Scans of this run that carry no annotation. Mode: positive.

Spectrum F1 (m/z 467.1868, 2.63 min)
467.1904 / 13, 465.1945 / 100, 407.1891 / 19, 349.1850 / 5

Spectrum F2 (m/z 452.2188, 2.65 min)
452.2185 / 100, 394.2139 / 7, 393.2098 / 57

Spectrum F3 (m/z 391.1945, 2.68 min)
391.1952 / 100, 353.2235 / 8, 347.1911 / 6, 305.1561 / 5, 271.1695 / 5, 260.1224 / 4, 234.0485 / 4, 224.0735 / 5, 185.1134 / 4, 185.0185 / 5, 174.0917 / 6, 173.0722 / 4, 167.1251 / 5, 107.0526 / 6

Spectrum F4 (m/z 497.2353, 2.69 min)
497.2360 / 100, 495.2981 / 46, 495.2440 / 6, 495.2047 / 2, 494.2729 / 4, 478.2666 / 2, 466.2693 / 4, 452.2487 / 2, 421.2203 / 2, 309.1846 / 2, 309.1386 / 2, 253.0865 / 3, 225.0879 / 2, 213.0959 / 3

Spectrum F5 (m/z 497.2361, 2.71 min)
497.2372 / 60, 495.2954 / 16, 495.2407 / 100, 494.2815 / 5, 438.2415 / 6, 437.2384 / 11

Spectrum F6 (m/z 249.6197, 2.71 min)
233.0714 / 23, 228.1047 / 9, 227.1037 / 100, 225.0909 / 17, 225.0650 / 11, 207.0545 / 16, 205.0918 / 28, 189.0432 / 18, 174.0719 / 15, 163.0283 / 30, 161.0658 / 14, 155.1189 / 17, 145.0167 / 13, 120.0512 / 10

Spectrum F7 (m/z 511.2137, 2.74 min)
511.2189 / 15, 509.2201 / 100, 451.2157 / 18, 393.2069 / 5

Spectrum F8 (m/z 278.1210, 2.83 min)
278.1234 / 100, 269.1185 / 13, 225.0912 / 16, 223.0315 / 12, 207.0540 / 27, 205.0923 / 13, 181.0617 / 20, 177.0572 / 20, 168.0546 / 17, 163.0286 / 14, 155.0483 / 12, 146.0450 / 16, 139.0500 / 13, 86.0961 / 13

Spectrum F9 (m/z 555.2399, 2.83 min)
555.2404 / 100, 553.2466 / 82, 495.2365 / 12, 437.2312 / 6

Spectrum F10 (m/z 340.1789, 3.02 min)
340.1791 / 100, 338.6760 / 1, 338.1727 / 2, 337.6710 / 2, 330.1856 / 1, 323.2674 / 1, 277.1028 / 1, 257.1183 / 1, 253.1905 / 1, 166.0912 / 2, 134.0880 / 1, 133.0839 / 2, 90.0630 / 1, 89.0598 / 4

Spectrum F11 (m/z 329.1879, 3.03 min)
313.1134 / 11, 283.1763 / 8, 223.1295 / 9, 188.1026 / 31, 178.1136 / 13, 177.1121 / 31, 166.0899 / 43, 144.0772 / 43, 134.0870 / 8, 133.0872 / 69, 131.0692 / 10, 110.0722 / 10, 102.0646 / 7, 89.0596 / 100

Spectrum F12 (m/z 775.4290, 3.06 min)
775.4308 / 100, 772.4786 / 2, 771.4925 / 2, 754.4476 / 2, 648.3155 / 2, 647.0547 / 2, 626.3674 / 1, 550.3255 / 2, 543.3398 / 2, 514.1951 / 1, 240.0908 / 1, 235.1098 / 1, 183.1096 / 1, 145.1060 / 1

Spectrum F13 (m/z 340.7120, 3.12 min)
339.1236 / 7, 239.1488 / 4, 221.1381 / 5, 178.1122 / 4, 177.1122 / 20, 155.0992 / 22, 134.0892 / 6, 133.0853 / 55, 131.0756 / 4, 124.0811 / 18, 102.0669 / 20, 90.0636 / 4, 89.0597 / 100, 80.0536 / 7

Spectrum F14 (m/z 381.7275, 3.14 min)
373.7128 / 16, 373.2136 / 59, 277.0965 / 11, 276.1616 / 15, 254.1407 / 12, 232.1288 / 19, 221.1397 / 16, 210.1141 / 28, 188.1027 / 59, 177.1132 / 34, 166.0897 / 55, 144.0786 / 40, 133.0864 / 98, 89.0592 / 100

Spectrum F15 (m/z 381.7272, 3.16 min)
374.2156 / 18, 373.2137 / 47, 359.1801 / 14, 251.0818 / 14, 232.1302 / 34, 221.1426 / 29, 210.1181 / 44, 199.1264 / 14, 188.1028 / 66, 177.1125 / 51, 166.0895 / 73, 144.0758 / 38, 133.0862 / 100, 89.0588 / 91

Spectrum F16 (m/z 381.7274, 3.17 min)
373.2188 / 24, 283.1747 / 19, 232.1316 / 30, 217.1078 / 29, 210.1180 / 21, 195.0899 / 23, 188.1064 / 45, 177.1152 / 20, 166.0891 / 44, 151.0672 / 32, 144.0739 / 31, 133.0849 / 76, 103.0389 / 35, 89.0604 / 100

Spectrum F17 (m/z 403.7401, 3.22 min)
395.2273 / 51, 384.2383 / 15, 254.1443 / 17, 232.1311 / 42, 221.1407 / 14, 210.1197 / 25, 188.1048 / 47, 177.1114 / 40, 166.0895 / 40, 151.0712 / 14, 144.0770 / 32, 133.0854 / 95, 103.0380 / 34, 89.0589 / 100

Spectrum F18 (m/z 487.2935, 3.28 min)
484.2545 / 10, 476.2737 / 13, 415.2458 / 14, 371.2275 / 9, 283.1802 / 11, 195.1030 / 10, 177.1121 / 35, 175.0958 / 10, 146.0947 / 11, 134.0868 / 10, 133.0863 / 64, 131.0713 / 10, 101.0604 / 17, 89.0590 / 100

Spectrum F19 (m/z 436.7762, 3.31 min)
435.2240 / 26, 428.2632 / 9, 221.1405 / 24, 199.1273 / 20, 188.1035 / 23, 177.1127 / 75, 166.0907 / 23, 155.1010 / 17, 144.0773 / 22, 133.0853 / 88, 107.0690 / 10, 102.0640 / 11, 89.0590 / 100, 87.0425 / 9

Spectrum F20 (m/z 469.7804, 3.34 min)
461.7675 / 20, 461.2657 / 85, 458.7897 / 17, 450.2740 / 23, 298.1759 / 14, 254.1421 / 27, 232.1284 / 29, 210.1162 / 31, 188.1032 / 38, 177.1137 / 62, 166.0898 / 40, 144.0777 / 19, 133.0868 / 68, 89.0600 / 100

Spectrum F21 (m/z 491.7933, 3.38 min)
484.2787 / 12, 483.7830 / 24, 483.2792 / 41, 481.3035 / 14, 276.1570 / 15, 254.1425 / 26, 232.1285 / 17, 210.1178 / 23, 188.1031 / 42, 177.1128 / 37, 166.0906 / 41, 144.0789 / 21, 133.0856 / 100, 89.0590 / 82

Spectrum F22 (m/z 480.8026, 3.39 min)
479.2476 / 21, 254.1429 / 9, 243.1553 / 9, 221.1386 / 25, 210.1186 / 13, 199.1256 / 15, 188.1034 / 18, 177.1124 / 42, 166.0911 / 15, 155.0994 / 18, 144.0773 / 18, 134.0886 / 9, 133.0856 / 100, 89.0588 / 84

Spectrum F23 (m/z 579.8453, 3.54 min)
579.8456 / 100, 572.3359 / 16, 571.8347 / 42, 571.3348 / 56, 569.3552 / 23, 568.8560 / 29, 276.1565 / 19, 254.1438 / 18, 232.1306 / 18, 210.1170 / 14, 193.0503 / 17, 177.1120 / 40, 133.0848 / 63, 89.0592 / 48

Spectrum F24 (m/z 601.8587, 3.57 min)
601.8574 / 100, 599.8878 / 19, 599.3823 / 19, 593.8472 / 38, 593.3491 / 61, 591.3707 / 21, 590.8675 / 26, 276.1531 / 16, 254.1419 / 14, 210.1165 / 18, 177.1132 / 39, 166.0898 / 15, 133.0865 / 73, 89.0592 / 69

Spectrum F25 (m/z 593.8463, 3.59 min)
591.3759 / 16, 590.8720 / 12, 265.1661 / 17, 254.1422 / 11, 232.1326 / 19, 221.1384 / 34, 210.1188 / 16, 199.1254 / 19, 188.1037 / 20, 177.1130 / 54, 166.0900 / 17, 133.0868 / 92, 89.0587 / 100, 87.0434 / 15

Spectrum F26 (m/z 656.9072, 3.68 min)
655.3605 / 66, 265.1705 / 17, 232.1297 / 18, 221.1376 / 33, 199.1277 / 21, 188.1022 / 18, 177.1106 / 77, 134.0905 / 16, 133.0853 / 74, 131.0737 / 21, 124.0820 / 20, 117.0903 / 18, 89.0593 / 100, 87.0433 / 20

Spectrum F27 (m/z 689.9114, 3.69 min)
689.9108 / 100, 687.9365 / 28, 687.4299 / 40, 681.8975 / 18, 681.4006 / 30, 679.9196 / 11, 679.4302 / 12, 678.9203 / 24, 221.1351 / 9, 177.1100 / 16, 175.0943 / 10, 144.0759 / 17, 133.0846 / 72, 89.0593 / 23

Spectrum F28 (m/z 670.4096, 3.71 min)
668.9037 / 17, 667.3654 / 20, 298.1700 / 13, 265.1646 / 16, 243.1552 / 20, 221.1377 / 21, 199.1251 / 34, 177.1129 / 71, 155.0973 / 20, 142.0991 / 17, 133.0879 / 100, 117.0951 / 17, 89.0597 / 58, 87.0426 / 24

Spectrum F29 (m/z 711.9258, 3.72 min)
711.9256 / 100, 709.9541 / 26, 709.4407 / 35, 704.4095 / 13, 703.9180 / 25, 703.4102 / 26, 701.4339 / 21, 700.9467 / 22, 265.1670 / 9, 221.1341 / 26, 188.1006 / 9, 177.1120 / 27, 133.0859 / 49, 89.0588 / 48

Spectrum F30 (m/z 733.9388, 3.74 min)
733.9413 / 100, 731.9630 / 55, 731.4631 / 44, 726.4296 / 8, 725.4291 / 10, 725.4127 / 11, 723.4518 / 12, 298.1762 / 9, 254.1420 / 11, 177.1066 / 9, 144.0787 / 17, 133.0862 / 29, 89.0604 / 28, 87.0430 / 22

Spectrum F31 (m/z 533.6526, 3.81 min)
265.1644 / 14, 254.1436 / 32, 221.1382 / 26, 210.1186 / 37, 199.1276 / 18, 188.1013 / 31, 177.1124 / 42, 166.0910 / 58, 155.0999 / 22, 146.0940 / 16, 144.0781 / 43, 133.0854 / 100, 89.0584 / 65, 87.0431 / 34

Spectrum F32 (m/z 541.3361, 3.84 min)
538.3282 / 10, 265.1627 / 15, 243.1521 / 18, 239.1457 / 10, 221.1403 / 29, 210.1166 / 21, 188.1033 / 15, 177.1124 / 56, 166.0877 / 17, 146.0950 / 18, 144.0785 / 15, 133.0865 / 100, 102.0678 / 13, 89.0594 / 64

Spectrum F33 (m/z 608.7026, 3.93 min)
606.3267 / 13, 303.1743 / 18, 265.1643 / 13, 243.1521 / 11, 221.1391 / 36, 210.1223 / 16, 199.1233 / 17, 180.1043 / 19, 177.1124 / 56, 155.1005 / 29, 133.0865 / 100, 124.0846 / 14, 102.0693 / 17, 89.0601 / 56

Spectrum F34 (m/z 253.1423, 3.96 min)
253.1404 / 100, 235.1716 / 5, 219.8739 / 4, 168.0690 / 5, 159.0847 / 5, 152.0849 / 5, 137.0964 / 4, 121.0758 / 7, 107.0859 / 4, 107.0464 / 10, 84.0794 / 4

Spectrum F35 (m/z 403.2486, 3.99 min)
403.2438 / 100, 387.2627 / 9, 385.2398 / 39, 369.2381 / 12, 367.2287 / 26, 349.2126 / 20, 340.2321 / 8, 339.2427 / 11, 321.2216 / 12, 245.1537 / 7, 193.0995 / 10, 178.1365 / 9, 135.0790 / 12, 133.0993 / 9

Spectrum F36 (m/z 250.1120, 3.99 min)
250.1120 / 100, 236.2197 / 4, 231.1398 / 4, 195.0587 / 4, 194.0530 / 6, 183.0516 / 15, 182.0496 / 93, 167.0299 / 6, 165.0247 / 6, 152.9966 / 5, 138.1379 / 5, 135.1236 / 4, 134.1091 / 4, 109.0996 / 4

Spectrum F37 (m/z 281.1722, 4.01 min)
281.1700 / 100, 261.2129 / 5, 257.8776 / 5, 199.1125 / 5, 195.0697 / 5, 165.0684 / 7, 164.9887 / 4, 143.0816 / 5, 133.0604 / 5, 131.0882 / 4, 117.0574 / 5, 105.0328 / 5, 97.1023 / 5, 81.0682 / 4

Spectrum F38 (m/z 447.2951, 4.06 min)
447.2939 / 80, 430.3227 / 7, 429.3192 / 32, 428.3159 / 100, 273.2231 / 3, 271.2077 / 7, 161.1334 / 7, 128.0706 / 4

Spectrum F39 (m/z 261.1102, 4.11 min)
261.1130 / 100, 243.2205 / 7, 241.0755 / 9, 234.1800 / 8, 214.2183 / 6, 199.1454 / 7, 195.9922 / 14, 187.1439 / 10, 164.1470 / 8, 135.1229 / 8, 133.0996 / 11, 115.0541 / 9, 102.0412 / 9, 81.0662 / 6

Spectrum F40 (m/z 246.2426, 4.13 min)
246.2453 / 100, 229.2332 / 4, 228.2333 / 20, 227.8930 / 4, 204.8910 / 3, 202.2180 / 9, 196.0281 / 4, 174.1262 / 3, 173.0992 / 3, 165.1243 / 6, 133.0671 / 3

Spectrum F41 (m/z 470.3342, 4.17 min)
470.3316 / 57, 454.2833 / 8, 453.3036 / 81, 436.3019 / 13, 435.2920 / 100, 283.1763 / 13, 260.1949 / 9, 215.1681 / 10, 198.1567 / 18, 197.1556 / 58, 153.1266 / 9, 135.1155 / 23, 133.0874 / 13, 89.0580 / 24

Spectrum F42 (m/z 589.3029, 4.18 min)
589.3054 / 100, 466.2654 / 13, 466.2328 / 14, 465.2221 / 49, 464.2169 / 36, 447.2134 / 13, 421.2356 / 13, 406.2151 / 27, 392.1965 / 12, 348.2060 / 23, 347.1996 / 22, 346.1923 / 30, 333.1867 / 16, 299.1373 / 18

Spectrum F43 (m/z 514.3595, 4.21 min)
514.3591 / 100, 498.3344 / 23, 497.3334 / 66, 480.3299 / 17, 479.3193 / 65, 347.2430 / 8, 303.2186 / 10, 259.1899 / 13, 215.1614 / 16, 198.1590 / 10, 197.1543 / 73, 153.1285 / 21, 133.0864 / 23, 89.0585 / 22

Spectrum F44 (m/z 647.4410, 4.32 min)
647.4392 / 100, 630.4187 / 17, 629.4084 / 56, 611.4129 / 19, 303.2254 / 15, 215.1670 / 21, 198.1620 / 27, 197.1543 / 71, 177.1128 / 15, 177.0559 / 23, 153.1283 / 35, 135.1166 / 23, 133.0867 / 91, 89.0605 / 45

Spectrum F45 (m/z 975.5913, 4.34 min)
975.5933 / 7, 973.5684 / 7, 501.3001 / 17, 500.2974 / 62, 499.2873 / 32, 498.2823 / 100, 480.2748 / 3, 479.3215 / 7, 478.3157 / 10, 477.3032 / 5, 476.2994 / 8

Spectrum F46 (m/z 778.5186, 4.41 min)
778.5186 / 100, 775.4407 / 10, 761.4692 / 12, 423.2701 / 9, 259.1877 / 12, 241.1795 / 13, 221.1406 / 9, 215.1617 / 20, 197.1599 / 12, 177.1137 / 20, 153.1274 / 12, 135.1189 / 11, 133.0848 / 13, 81.0323 / 13

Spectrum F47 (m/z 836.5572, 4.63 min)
836.5591 / 100, 502.3147 / 8, 499.2554 / 6, 431.2717 / 17, 429.2629 / 10, 373.2725 / 17, 359.2149 / 7, 356.2661 / 8, 355.2637 / 21, 339.2744 / 11, 211.1703 / 22, 167.1443 / 10, 133.0842 / 19, 89.0596 / 20

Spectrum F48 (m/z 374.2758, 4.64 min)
374.2738 / 13, 357.2662 / 6, 356.2672 / 28, 355.2638 / 100, 337.2525 / 8, 254.2033 / 8, 245.1531 / 11, 239.1746 / 6, 227.1418 / 5, 213.1650 / 7, 161.1360 / 8, 133.1001 / 7, 121.1002 / 7, 119.0884 / 4

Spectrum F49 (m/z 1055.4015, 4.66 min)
1055.4070 / 76, 1047.3867 / 21, 1046.8972 / 38, 1046.3790 / 43, 1041.9030 / 23, 866.3169 / 27, 783.2852 / 25, 782.2865 / 22, 516.1402 / 24, 389.1302 / 41, 300.1339 / 61, 275.0846 / 21, 247.0885 / 100, 185.0377 / 24

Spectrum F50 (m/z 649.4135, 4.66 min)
649.4115 / 100, 647.3704 / 4, 645.3946 / 3, 628.3942 / 4, 616.7247 / 4, 589.0969 / 4, 585.9967 / 4, 558.3577 / 4, 387.1843 / 4, 339.2123 / 3, 193.0585 / 3, 136.0862 / 3, 135.0732 / 4, 81.0696 / 7

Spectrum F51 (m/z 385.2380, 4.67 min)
385.2394 / 100, 383.2302 / 7, 383.1661 / 11, 367.2256 / 13, 349.2179 / 7, 323.1658 / 5, 251.1432 / 6, 231.1366 / 10, 213.1271 / 21, 207.1224 / 6, 184.0891 / 6, 171.0791 / 5, 123.0798 / 6, 109.1031 / 6

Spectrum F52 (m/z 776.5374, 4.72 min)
776.5371 / 100, 773.8781 / 9, 766.4240 / 10, 759.5148 / 9, 731.0443 / 9, 528.3226 / 9, 511.1900 / 9, 419.2417 / 10, 369.2403 / 13, 219.1812 / 10, 177.1087 / 14, 146.0305 / 9, 131.0668 / 16, 89.0604 / 10

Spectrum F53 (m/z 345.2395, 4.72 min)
345.2436 / 100, 327.3220 / 4, 290.1283 / 5, 282.2613 / 4, 268.2086 / 5, 262.1532 / 4, 240.2317 / 20, 233.1596 / 6, 204.1161 / 4, 179.0244 / 5, 165.1643 / 5, 151.0811 / 9, 137.0620 / 8, 131.0847 / 4

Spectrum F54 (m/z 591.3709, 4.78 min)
591.3712 / 100, 589.4348 / 2, 556.3027 / 1, 504.3377 / 1, 354.9908 / 1, 241.1248 / 1, 241.0939 / 1, 229.0365 / 2, 216.0958 / 1, 213.1132 / 2, 210.1176 / 1, 177.1202 / 1, 133.0816 / 1, 95.0831 / 2

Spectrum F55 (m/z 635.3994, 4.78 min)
635.3983 / 100, 633.4680 / 2, 633.3854 / 1, 632.4526 / 2, 629.0543 / 1, 614.4376 / 1, 517.7357 / 2, 494.2800 / 1, 243.2003 / 1, 227.1883 / 1, 225.1539 / 1, 181.1625 / 1, 129.0665 / 1, 115.0762 / 1

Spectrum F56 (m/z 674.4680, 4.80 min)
674.4689 / 100, 658.4449 / 10, 657.4478 / 21, 459.2643 / 4, 332.2529 / 5, 288.2295 / 6, 243.1976 / 13, 226.1916 / 6, 225.1862 / 30, 163.1467 / 9, 133.0848 / 16, 133.0505 / 4, 125.0986 / 4, 89.0588 / 11

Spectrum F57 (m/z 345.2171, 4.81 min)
345.2176 / 100, 286.2035 / 3, 285.1984 / 14, 284.2011 / 9, 219.0765 / 6, 216.0681 / 3, 206.0711 / 6, 199.0881 / 4, 187.0907 / 3, 185.0715 / 2, 184.0730 / 5, 170.0598 / 3, 147.0545 / 5, 146.0604 / 7

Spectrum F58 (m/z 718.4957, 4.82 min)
718.4947 / 100, 702.4597 / 4, 701.4713 / 14, 375.2794 / 2, 287.2247 / 5, 243.1967 / 7, 225.1858 / 18, 181.1586 / 5, 177.1124 / 7, 163.1518 / 6, 133.0864 / 8, 97.0990 / 2, 95.0864 / 2, 89.0588 / 6

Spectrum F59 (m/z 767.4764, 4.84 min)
767.4768 / 100, 765.5295 / 1, 764.5292 / 5, 763.5200 / 3, 763.4637 / 1, 758.4499 / 1, 658.3119 / 1, 608.3359 / 1, 560.1399 / 1, 447.3134 / 1, 425.2170 / 1, 233.9419 / 1, 163.1418 / 1, 133.0876 / 1

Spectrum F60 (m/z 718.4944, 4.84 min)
718.4960 / 100, 703.4650 / 7, 702.3652 / 6, 701.4260 / 7, 381.2118 / 6, 331.2469 / 6, 243.1959 / 12, 225.1842 / 28, 181.1619 / 19, 177.1111 / 16, 163.1502 / 8, 133.0869 / 34, 120.0819 / 7, 89.0587 / 14

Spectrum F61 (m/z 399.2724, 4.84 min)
399.2735 / 100, 397.2169 / 11, 371.1737 / 2, 337.1956 / 2, 327.2264 / 2, 302.1884 / 2, 263.2007 / 2, 245.2310 / 2, 202.0583 / 2, 157.0631 / 2, 133.9723 / 5, 133.1018 / 2, 120.0621 / 1, 115.9588 / 1

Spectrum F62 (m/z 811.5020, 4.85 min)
811.5029 / 100, 809.5746 / 2, 809.5311 / 2, 808.5467 / 4, 807.5443 / 7, 689.4683 / 2, 506.2788 / 2, 470.2806 / 1, 227.2081 / 1, 225.1855 / 3, 193.1343 / 1, 177.1110 / 1, 133.0850 / 2, 89.0614 / 1

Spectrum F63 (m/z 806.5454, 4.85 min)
806.5476 / 100, 431.2696 / 5, 331.2528 / 6, 287.2205 / 5, 251.1971 / 5, 243.2003 / 9, 241.1859 / 5, 226.1904 / 6, 225.1834 / 12, 221.1385 / 7, 177.1124 / 11, 163.1448 / 14, 133.0857 / 26, 89.0588 / 14

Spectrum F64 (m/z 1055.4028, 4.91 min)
1055.3958 / 100, 1047.3951 / 32, 865.2955 / 18, 783.2761 / 20, 782.2676 / 41, 389.1230 / 22, 300.1354 / 31, 275.0832 / 20, 270.0976 / 17, 247.0906 / 37, 242.0660 / 18, 189.1003 / 17, 185.0371 / 22, 120.0810 / 58

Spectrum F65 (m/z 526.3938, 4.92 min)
526.3958 / 85, 511.3652 / 11, 511.2808 / 10, 510.3780 / 22, 509.3709 / 100, 491.3621 / 18, 309.1911 / 13, 221.1376 / 19, 183.1736 / 20, 177.1084 / 13, 165.1669 / 30, 133.0859 / 30, 124.1206 / 10, 89.0582 / 41

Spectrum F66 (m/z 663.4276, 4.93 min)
663.4258 / 100, 661.5098 / 3, 661.4545 / 3, 660.4752 / 4, 643.4705 / 3, 625.4475 / 4, 563.6847 / 3, 449.2000 / 2, 446.6735 / 3, 391.1569 / 3, 343.1277 / 4, 335.2254 / 3, 177.0633 / 3, 133.0852 / 4

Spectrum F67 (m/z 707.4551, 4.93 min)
707.4546 / 100, 705.5211 / 4, 705.4782 / 2, 705.0743 / 2, 704.5057 / 9, 669.4860 / 2, 459.1821 / 2, 458.1835 / 5, 413.2759 / 4, 408.3109 / 2, 350.1962 / 2, 133.0883 / 3, 125.1002 / 2, 89.0625 / 6

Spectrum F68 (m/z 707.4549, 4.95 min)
707.4557 / 100, 704.5043 / 11, 704.4355 / 4, 669.4639 / 3, 458.1880 / 4, 457.1739 / 5, 413.2626 / 5, 409.2349 / 4, 361.2346 / 17, 265.0938 / 3, 251.1837 / 4, 177.1101 / 4, 145.1028 / 4, 133.0867 / 7

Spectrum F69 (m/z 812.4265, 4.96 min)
812.4318 / 100, 649.3654 / 11, 518.3222 / 7, 508.2853 / 8, 405.2390 / 19, 387.2287 / 7, 377.2406 / 10, 313.1216 / 13, 267.1177 / 8, 249.1588 / 8, 224.1625 / 8, 214.1792 / 9, 196.1698 / 21, 136.0757 / 20

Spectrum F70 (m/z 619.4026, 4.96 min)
619.4041 / 100, 558.0175 / 15, 540.0067 / 35, 477.9893 / 18, 475.9954 / 15, 415.9746 / 9, 393.9710 / 15, 351.9604 / 11, 331.9548 / 14, 289.9420 / 11, 287.9491 / 11, 247.9343 / 11, 246.9209 / 12, 245.9370 / 18

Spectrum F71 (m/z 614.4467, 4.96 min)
614.4482 / 100, 611.3810 / 6, 598.4227 / 8, 597.4105 / 21, 355.2672 / 10, 224.0529 / 14, 183.1749 / 11, 177.1115 / 7, 175.1333 / 12, 165.1653 / 14, 162.0531 / 17, 133.0868 / 17, 109.1026 / 8, 87.0430 / 6

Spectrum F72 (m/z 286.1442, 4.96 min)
286.1411 / 79, 259.9124 / 11, 253.1579 / 12, 202.0579 / 15, 201.0570 / 100, 171.0464 / 27, 163.0643 / 10, 161.1333 / 9, 158.0716 / 10, 151.1002 / 16, 135.0412 / 45, 133.0993 / 10, 116.0708 / 11, 93.0651 / 10

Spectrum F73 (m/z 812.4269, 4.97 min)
812.4260 / 100, 699.3392 / 11, 649.3594 / 16, 405.2414 / 15, 387.2314 / 13, 377.2411 / 12, 277.1566 / 20, 249.1580 / 10, 242.1768 / 30, 224.1677 / 12, 214.1820 / 12, 196.1684 / 43, 136.0784 / 31, 89.0624 / 10

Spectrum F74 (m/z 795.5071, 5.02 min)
795.5063 / 100, 793.4685 / 2, 791.5594 / 6, 791.4675 / 3, 419.3286 / 3, 343.1358 / 3, 219.1385 / 4, 213.0487 / 3, 177.1139 / 7, 165.1658 / 2, 144.0792 / 5, 133.0837 / 2, 133.0635 / 2, 89.0585 / 4

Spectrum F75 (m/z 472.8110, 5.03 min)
471.3101 / 66, 471.2767 / 42, 464.2965 / 75, 461.8383 / 40, 412.1303 / 89, 373.2052 / 53, 351.7095 / 49, 191.1778 / 41, 177.1108 / 55, 177.0925 / 48, 165.1656 / 46, 159.1155 / 64, 133.0854 / 100, 89.0593 / 41

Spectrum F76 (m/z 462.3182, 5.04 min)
447.3279 / 21, 446.3245 / 66, 444.3120 / 18, 432.1711 / 14, 414.1635 / 26, 410.1678 / 15, 409.1570 / 17, 392.1516 / 18, 391.1433 / 29, 341.2881 / 45, 259.0004 / 18, 133.0848 / 40, 109.0982 / 17, 106.0493 / 100

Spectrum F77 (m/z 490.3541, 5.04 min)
490.3529 / 100, 472.3491 / 16, 472.3052 / 22, 373.2733 / 17, 352.1738 / 14, 337.2560 / 22, 263.1610 / 18, 165.0892 / 20, 149.1344 / 16, 145.1034 / 16, 133.0874 / 14, 131.0843 / 17, 89.0585 / 17, 80.0592 / 17

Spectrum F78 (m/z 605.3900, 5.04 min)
605.3854 / 100, 603.8556 / 18, 603.3518 / 37, 603.3059 / 9, 602.3892 / 9, 602.3469 / 7, 585.3385 / 8, 552.8368 / 9, 289.2137 / 12, 221.1384 / 18, 175.1073 / 8, 133.0829 / 15, 95.0869 / 8, 89.0613 / 14

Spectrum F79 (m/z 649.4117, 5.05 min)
649.4155 / 100, 647.8846 / 23, 647.3839 / 54, 646.4720 / 6, 646.3649 / 8, 596.3582 / 6, 265.1658 / 7, 222.1453 / 6, 221.1376 / 7, 177.1133 / 11, 163.1102 / 6, 161.0953 / 10, 133.0843 / 10, 87.0448 / 7

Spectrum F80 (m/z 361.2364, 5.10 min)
361.2314 / 100, 359.2209 / 22, 345.2387 / 10, 341.6881 / 9, 327.1889 / 8, 312.1407 / 8, 300.2692 / 13, 223.1668 / 12, 215.1513 / 9, 181.1623 / 11, 176.0201 / 7, 171.1447 / 9, 142.0748 / 7, 131.0875 / 8

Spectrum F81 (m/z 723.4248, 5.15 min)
429.2566 / 4, 413.2647 / 4, 412.2534 / 24, 411.2507 / 100

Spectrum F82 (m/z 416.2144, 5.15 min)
281.1384 / 4, 135.0814 / 14, 133.0660 / 4, 129.0566 / 4, 120.0892 / 15, 119.0857 / 100

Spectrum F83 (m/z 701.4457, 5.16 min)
698.9136 / 12, 683.5031 / 17, 390.2777 / 34, 389.2706 / 100, 372.2641 / 13, 371.2557 / 43, 354.2490 / 30, 353.2453 / 68, 335.2368 / 15, 317.2293 / 13, 283.2085 / 13, 133.0860 / 54, 89.0583 / 15, 83.0835 / 17

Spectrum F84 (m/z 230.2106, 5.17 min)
230.2135 / 100, 213.1982 / 7, 212.2433 / 8, 212.1978 / 31, 211.2064 / 5, 203.2181 / 11, 202.2165 / 45, 184.2069 / 7, 148.0840 / 4, 135.1210 / 4, 121.1038 / 5, 93.0675 / 4

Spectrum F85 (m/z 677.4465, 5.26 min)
677.4469 / 100, 675.5195 / 7, 674.5022 / 14, 674.3635 / 5, 601.8628 / 3, 559.2709 / 3, 341.1718 / 2, 330.2142 / 3, 317.7007 / 2, 186.1358 / 3, 175.1404 / 4, 133.0888 / 4, 117.0855 / 2, 89.0593 / 3

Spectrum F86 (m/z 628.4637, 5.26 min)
628.4608 / 100, 625.3365 / 33, 625.0409 / 18, 611.4402 / 27, 507.2494 / 12, 331.1963 / 12, 314.1840 / 14, 313.1810 / 24, 296.1817 / 19, 241.1724 / 14, 221.1324 / 12, 134.0946 / 14, 133.0899 / 21, 89.0582 / 27

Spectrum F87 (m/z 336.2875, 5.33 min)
336.2897 / 100, 302.2189 / 6, 278.2513 / 16, 270.1720 / 6, 236.2379 / 5, 207.1400 / 5, 195.1346 / 5, 175.1456 / 6, 128.9632 / 5, 103.0759 / 15, 100.0749 / 5, 95.0847 / 7, 85.0654 / 5, 83.0473 / 7

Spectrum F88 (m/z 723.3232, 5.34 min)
723.3237 / 100, 721.4775 / 99, 721.4138 / 21, 663.3083 / 25, 604.2717 / 13, 603.2766 / 16, 543.2535 / 15, 357.2723 / 14, 300.1969 / 10, 281.1953 / 15, 225.1601 / 11, 203.1544 / 10, 133.0909 / 11, 115.0769 / 11

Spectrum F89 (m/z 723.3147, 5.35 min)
723.3198 / 100, 721.4733 / 39, 721.4141 / 19, 682.3465 / 11, 663.2992 / 24, 603.2695 / 10, 433.2905 / 19, 415.2818 / 71, 411.3290 / 10, 410.3200 / 18, 358.2823 / 12, 357.2796 / 74, 301.1617 / 10, 173.1339 / 12

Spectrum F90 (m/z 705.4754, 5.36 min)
703.5050 / 10, 702.5080 / 9, 375.2851 / 11, 374.2721 / 5, 373.2759 / 21, 358.2841 / 31, 357.2802 / 100, 356.2695 / 6, 355.2633 / 16, 337.2527 / 14, 247.1698 / 12, 243.2094 / 7, 177.1303 / 5, 135.1187 / 5

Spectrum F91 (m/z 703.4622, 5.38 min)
375.2841 / 10, 374.2824 / 20, 373.2741 / 95, 358.2791 / 10, 357.2816 / 58, 356.2672 / 37, 355.2626 / 100, 339.2708 / 6, 338.2567 / 13, 337.2538 / 31, 319.2447 / 7, 285.2173 / 7, 213.1632 / 10, 133.0996 / 6

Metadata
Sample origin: Homo sapiens
Instrument: maXis impact HD
Run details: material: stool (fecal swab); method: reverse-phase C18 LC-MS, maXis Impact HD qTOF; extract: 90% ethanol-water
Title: American Gut Phase 1 - Metabolomics
MassIVE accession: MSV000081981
